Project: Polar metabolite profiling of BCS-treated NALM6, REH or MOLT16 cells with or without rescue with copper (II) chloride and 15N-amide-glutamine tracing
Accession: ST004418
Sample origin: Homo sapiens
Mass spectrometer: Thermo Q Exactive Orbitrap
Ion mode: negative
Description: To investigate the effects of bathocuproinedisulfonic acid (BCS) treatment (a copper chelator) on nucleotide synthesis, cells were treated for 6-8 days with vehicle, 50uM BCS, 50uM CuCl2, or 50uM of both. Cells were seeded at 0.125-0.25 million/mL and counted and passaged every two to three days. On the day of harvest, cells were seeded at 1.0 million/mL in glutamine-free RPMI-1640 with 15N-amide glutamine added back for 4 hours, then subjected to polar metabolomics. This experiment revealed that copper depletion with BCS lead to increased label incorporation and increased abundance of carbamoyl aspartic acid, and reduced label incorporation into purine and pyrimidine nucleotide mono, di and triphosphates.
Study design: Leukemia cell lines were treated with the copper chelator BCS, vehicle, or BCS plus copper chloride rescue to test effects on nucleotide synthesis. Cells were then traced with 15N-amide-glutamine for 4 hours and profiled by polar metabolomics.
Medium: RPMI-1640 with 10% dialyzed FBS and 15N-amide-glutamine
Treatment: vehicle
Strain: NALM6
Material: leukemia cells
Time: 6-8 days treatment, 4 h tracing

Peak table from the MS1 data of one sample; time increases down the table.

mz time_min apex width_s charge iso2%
274.985 3.58 2.6e6 29 - -
135.988 3.58 2.1e6 15 - -
73.030 3.58 9.3e5 13 - -
87.009 3.58 5.1e5 15 - -
876.864 3.58 4.0e5 15 - -
426.710 3.58 3.1e5 13 - -
127.969 3.58 2.8e5 15 - -
140.973 3.58 2.7e5 13 - -
341.957 3.58 1.9e5 13 - -
97.983 3.58 1.8e5 13 - -
149.995 3.58 1.7e5 6 - -
157.964 3.58 1.7e5 20 - -
134.009 3.58 1.5e5 6 - -
169.009 3.58 1.4e5 16 - -
427.910 3.60 1.5e5 18 - -
184.955 3.60 4.2e5 6 - -
382.985 3.60 4.2e5 4 - -
426.899 3.60 3.9e5 16 - -
127.005 3.60 3.4e5 12 - -
83.992 3.60 2.9e5 13 - -
886.855 3.60 2.8e5 19 - -
262.962 3.60 2.1e5 7 - -
105.023 3.60 1.6e5 6 - -
212.966 3.63 1.3e6 29 - -
184.971 3.63 4.7e5 12 - -
427.172 3.63 4.0e5 16 - -
216.934 3.63 3.8e5 32 - -
857.883 3.63 2.9e5 16 - -
137.980 3.63 2.0e5 7 - -
127.978 3.63 1.9e5 7 - -
381.013 3.63 1.5e5 4 - -
263.955 3.63 1.4e5 12 - -
340.963 3.63 1.4e5 20 - -
431.932 3.65 1.5e5 18 - -
99.009 3.65 2.6e6 15 - -
198.978 3.65 8.7e5 28 - -
229.955 3.65 8.4e5 26 - -
153.990 3.65 5.0e5 10 - -
152.984 3.65 4.3e5 6 - -
185.029 3.65 2.9e5 17 - -
